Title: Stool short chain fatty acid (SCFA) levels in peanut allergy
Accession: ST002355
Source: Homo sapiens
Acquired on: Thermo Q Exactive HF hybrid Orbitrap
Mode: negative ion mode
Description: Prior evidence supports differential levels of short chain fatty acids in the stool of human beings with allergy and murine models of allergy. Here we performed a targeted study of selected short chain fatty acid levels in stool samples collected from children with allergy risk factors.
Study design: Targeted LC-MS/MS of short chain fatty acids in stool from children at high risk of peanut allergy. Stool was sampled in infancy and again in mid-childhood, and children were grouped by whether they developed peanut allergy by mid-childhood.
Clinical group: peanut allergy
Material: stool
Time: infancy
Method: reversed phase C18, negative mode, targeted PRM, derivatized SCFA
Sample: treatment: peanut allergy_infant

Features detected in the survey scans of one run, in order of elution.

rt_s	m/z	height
416	174.9138	1.9e4
416	322.9044	1.6e4
417	337.9693	3.0e4
417	241.8824	1.9e4
417	228.9026	2.4e4
417	460.1584	1.8e4
417	154.9895	1.6e4
417	246.9363	1.4e4
417	152.0456	1.4e4
418	308.9164	2.3e4
418	211.0915	2.2e4
418	244.9853	2.1e4
418	250.1448	1.6e4
418	292.9090	1.6e4
418	306.0404	1.4e4
418	320.8863	1.4e4
418	286.9083	1.3e4
418	197.0815	1.3e4
418	405.0878	1.8e4
418	211.0971	1.8e4
418	230.7660	1.6e4
418	395.9087	1.6e4
418	188.9325	1.5e4
418	183.0268	1.2e4
418	200.9189	1.1e4
418	323.9005	9.9e3
418	201.0762	9.3e3
418	166.0137	7.0e3
418	285.0803	1.7e4
418	338.1361	1.5e4
418	309.8797	1.5e4
418	298.1045	1.5e4
418	229.8741	1.4e4
418	307.9693	1.3e4
418	453.1300	2.3e4
418	165.0661	2.3e4
418	342.9665	1.3e4
418	316.8970	1.1e4
418	279.9548	9.6e3
418	182.9209	8.1e3
419	306.0498	2.8e4
419	305.9714	2.2e4
419	417.1532	2.1e4
419	192.0773	1.3e4
419	203.2180	1.1e4
419	314.9926	1.0e4
419	442.8943	1.7e4
419	181.9369	1.5e4
419	396.8820	7.6e3
419	159.9643	6.7e3
419	345.8644	6.3e3
419	196.8846	5.9e3
419	265.0307	1.3e4
419	196.9214	1.1e4
419	160.9144	1.1e4
419	181.0159	1.0e4
419	248.8870	9.3e3
419	259.0136	8.1e3
419	173.1176	7.6e3
419	244.9602	7.1e3
419	160.9819	6.0e3
419	243.0497	5.7e3
420	216.9368	1.4e4
420	333.8986	1.0e4
420	309.0416	1.0e4
420	286.9699	9.8e3
420	185.0425	9.3e3
420	290.9034	9.1e3
420	269.1033	8.3e3
420	325.9066	8.0e3
420	468.8970	6.6e3
420	335.8965	5.5e3
420	420.8415	1.3e4
420	309.8702	1.1e4
420	209.9185	1.1e4
420	235.9906	1.0e4
420	282.9537	1.0e4
420	413.2008	9.8e3
420	267.9088	9.6e3
420	369.9058	8.8e3
420	237.8974	8.0e3
420	194.9459	7.4e3
420	330.1465	7.0e3
420	222.9108	6.0e3
420	308.9589	1.6e4
420	198.9223	1.4e4
420	294.9853	1.0e4
420	305.9669	1.0e4
420	402.8990	9.8e3
420	216.9185	9.0e3
420	317.8923	8.3e3
420	438.8742	8.0e3
420	344.0866	7.9e3
420	387.1147	5.9e3
420	212.0197	1.1e4
420	163.9405	8.5e3
420	201.9319	7.5e3
420	201.1127	7.0e3
421	239.0535	7.3e3
421	312.0758	1.9e4
421	356.9243	7.9e3
421	249.9346	7.7e3
421	323.1362	7.5e3
421	372.9899	7.1e3
421	179.0343	6.2e3
421	250.9647	1.1e4
421	316.0940	9.5e3
421	166.9425	6.3e3
422	195.0599	9.2e3
422	315.8640	6.9e3
422	156.0657	6.5e3
422	171.8311	5.9e3
422	213.0553	1.3e4
422	400.9096	1.1e4
422	209.9349	1.1e4
422	156.9149	8.4e3
422	189.9205	7.3e3
422	189.8701	5.5e3
422	354.1501	2.5e4
422	317.0620	1.0e4
422	215.9262	7.6e3
422	204.9662	7.2e3
423	166.9259	8.8e3
423	285.0514	5.7e3
423	297.0803	2.5e4
423	247.9236	1.7e4
423	316.9061	1.3e4
423	209.0790	1.1e4
423	265.9278	6.2e3
423	358.8612	6.1e3
423	335.1503	5.9e3
423	236.9362	5.8e3
423	193.0501	6.8e3
423	463.8962	6.3e3
423	351.1313	5.6e3
423	369.8610	5.5e3
423	187.0137	6.5e3
424	192.0660	1.3e4
424	399.9201	1.1e4
424	235.8612	9.4e3
424	295.8819	6.9e3
424	201.0763	6.0e3
424	430.9285	6.2e3
425	298.8874	9.2e3
425	332.1212	8.4e3
425	255.1239	7.8e3
425	315.8640	6.0e3
425	242.8748	6.9e3
425	225.1130	5.4e3
425	255.0332	6.7e3
425	162.9116	6.3e3
425	180.8123	5.7e3
425	202.9179	5.5e3
425	162.8382	9.2e3
426	442.1484	1.8e4
426	174.9140	1.5e4
426	152.9245	2.1e4
426	359.1403	1.1e4
426	168.9481	7.0e3
426	179.0342	6.0e3
426	156.0657	5.7e3
426	163.0392	5.6e3
426	210.9495	6.2e3
426	230.1113	5.6e3
427	417.9253	5.7e3
427	201.1127	5.5e3
427	319.0798	3.1e4
427	287.0446	9.9e3
427	174.9965	1.4e4
427	287.9058	8.0e3
427	377.8673	6.7e3
427	165.9298	5.9e3
427	241.0388	5.5e3
427	238.8898	5.5e3
427	286.9125	5.4e3
428	403.0746	1.9e4
428	301.9184	1.5e4
428	376.0556	1.1e4
428	476.0539	1.1e4
428	438.9674	9.4e3
428	293.1257	5.9e3
428	390.9018	5.9e3
428	200.9400	5.6e3
428	376.0402	1.6e4
428	436.9695	1.6e4
428	280.0577	9.0e3
428	398.0374	6.2e3
428	321.9427	6.3e3
428	191.9304	5.7e3
429	356.8309	6.0e3
429	242.0573	1.1e4
429	429.8598	9.7e3
430	257.8192	1.0e4
430	202.9179	5.4e3
430	474.2096	1.3e4
430	171.8313	7.5e3
430	168.8355	6.2e3
431	273.9235	5.6e3
431	327.9741	1.2e4
431	351.1312	7.4e3
431	179.9805	6.9e3
431	255.8220	1.1e4
431	365.8894	7.6e3
432	170.8701	5.8e3
432	180.9296	7.6e3
432	266.9101	6.7e3
432	417.9254	5.5e3
432	174.9142	1.5e4
432	235.8616	9.3e3
432	384.8848	6.5e3
432	217.1078	5.4e3
432	160.8411	8.3e3
433	180.0408	2.3e4
433	219.9498	5.4e3
433	242.8752	6.7e3
433	171.0192	7.5e3
433	186.9387	6.4e3
433	295.8819	5.8e3
434	360.8581	5.4e3
434	419.1036	6.4e3
434	387.1488	5.7e3
434	343.1222	3.1e4
434	294.8852	8.4e3
435	156.0657	5.8e3
435	171.8313	7.5e3
435	265.8900	1.8e4
436	174.9141	1.4e4
436	235.8612	9.2e3
436	180.9291	7.6e3
436	160.9144	7.3e3
436	249.9187	5.6e3
436	384.8848	6.1e3
436	214.1445	1.0e4
436	282.9497	8.3e3
436	358.8612	5.6e3
436	204.9562	5.6e3
437	209.1853	1.1e4
437	197.0812	7.4e3
437	171.8313	6.3e3
437	242.8746	6.3e3
437	468.8971	5.7e3
437	296.1445	8.0e3
437	361.1134	7.7e3
437	390.0167	6.8e3
437	204.9019	6.1e3
438	329.1024	1.9e4
438	235.9903	9.8e3
438	356.1214	2.5e4
438	488.8290	6.5e3
438	283.9470	5.5e3
439	344.1257	5.7e3
440	182.0643	1.1e4
440	174.0013	8.7e3
440	180.9294	7.6e3
440	171.8311	7.2e3
440	222.9059	6.8e3
440	392.8700	6.4e3
440	252.0989	6.4e3
440	396.8821	7.0e3
440	174.9139	1.5e4
440	234.0519	9.1e3
440	288.9006	7.0e3
440	266.0784	2.4e4
440	179.0455	2.1e4
440	235.8613	9.2e3
440	397.1304	9.1e3
440	210.9367	7.4e3
440	285.0513	6.4e3
440	297.1345	5.9e3
441	205.0114	6.5e3
441	292.8706	6.7e3
441	217.1078	5.4e3
441	170.8325	8.9e3
441	160.9144	8.2e3
441	168.9481	7.1e3
441	306.0499	6.2e3
441	168.9194	6.0e3
441	324.8589	5.6e3
441	310.1047	2.9e4
441	391.8971	6.5e3
441	171.0192	5.9e3
441	263.8895	5.6e3
442	203.1475	1.2e4
442	260.0443	1.1e4
442	278.0783	8.6e3
442	242.8748	7.9e3
442	157.0861	5.5e3
442	373.1004	7.7e3
442	311.0961	6.0e3
442	171.8311	7.4e3
442	322.0682	6.6e3
443	213.1128	6.4e3
443	180.9296	7.7e3
443	168.8355	6.3e3
443	241.1081	5.9e3
443	245.1604	7.1e3
443	222.9108	6.6e3
443	184.8891	6.0e3
443	334.0683	6.7e3
443	375.1062	6.5e3
443	464.8788	5.5e3
444	174.9143	1.4e4
444	235.8617	9.9e3
444	463.8963	6.3e3
444	429.1955	5.5e3
444	222.0769	1.4e4
444	327.0850	7.7e3
444	392.0965	7.1e3
444	166.0137	7.0e3
444	171.8311	7.0e3
444	217.8652	2.8e4
444	265.9107	1.6e4
444	191.9299	5.8e3
445	332.1213	1.0e4
445	299.0959	2.9e4
445	359.1403	2.0e4
445	245.1394	7.7e3
445	165.9298	5.5e3
445	171.8311	6.7e3
445	286.9123	5.5e3
446	180.9291	8.5e3
446	200.1287	6.1e3
446	168.9481	7.1e3
446	358.8611	5.5e3
446	215.0921	9.0e3
447	293.1257	1.2e4
447	340.0221	1.1e4
447	174.9140	1.4e4
447	291.8838	1.2e4
447	273.9185	1.2e4
447	235.8612	9.8e3
447	337.8892	9.2e3
447	154.9456	6.0e3
447	285.1168	6.6e3
448	181.9312	5.8e3
448	187.8882	5.6e3
448	345.9019	5.5e3
448	310.1046	6.9e3
448	356.1626	6.5e3
448	187.0137	5.7e3
449	307.8906	1.1e4
449	167.8359	2.1e4
449	233.9465	1.1e4
450	178.0251	2.1e4
450	325.0978	1.6e4
450	322.1953	7.4e3
450	242.8750	6.5e3
450	160.9145	7.4e3
450	379.9222	7.3e3
450	171.8312	7.1e3
450	351.1313	1.9e4
450	174.9965	1.5e4
450	259.1188	1.4e4
450	365.1607	7.3e3
450	417.9253	5.6e3
451	411.8551	6.3e3
451	244.9602	6.0e3
451	295.9054	5.8e3
451	358.8612	5.6e3
451	429.1956	5.5e3
451	328.0611	1.2e4
451	321.9427	5.9e3
451	169.8328	2.0e4
451	171.8313	8.8e3
451	180.9291	8.4e3
451	187.8730	8.4e3
451	398.8868	6.9e3
451	351.9011	6.5e3
451	369.8611	7.4e3
451	389.1798	7.2e3
452	389.8919	6.4e3
452	186.1129	5.8e3
452	283.1011	1.0e4
452	290.8736	8.2e3
452	205.0114	5.7e3
452	209.8334	1.5e4
452	174.9140	1.5e4
452	271.1190	6.2e3
452	314.9242	5.8e3
452	293.1258	1.8e4
452	384.8848	5.8e3
453	235.8612	9.3e3
453	313.1118	7.8e3
453	207.0506	6.9e3
453	320.9038	1.0e4
453	239.1287	5.5e3
453	242.8747	6.6e3
454	255.0333	6.1e3
455	343.8938	5.5e3
455	235.9903	9.5e3
455	160.9145	7.3e3
455	168.9481	6.8e3
455	203.1476	2.4e4
455	245.1029	7.5e3
455	208.0359	6.3e3
455	171.8311	6.0e3
456	180.9301	7.1e3
456	171.8307	6.3e3
456	267.8481	1.1e4
456	190.0139	6.8e3
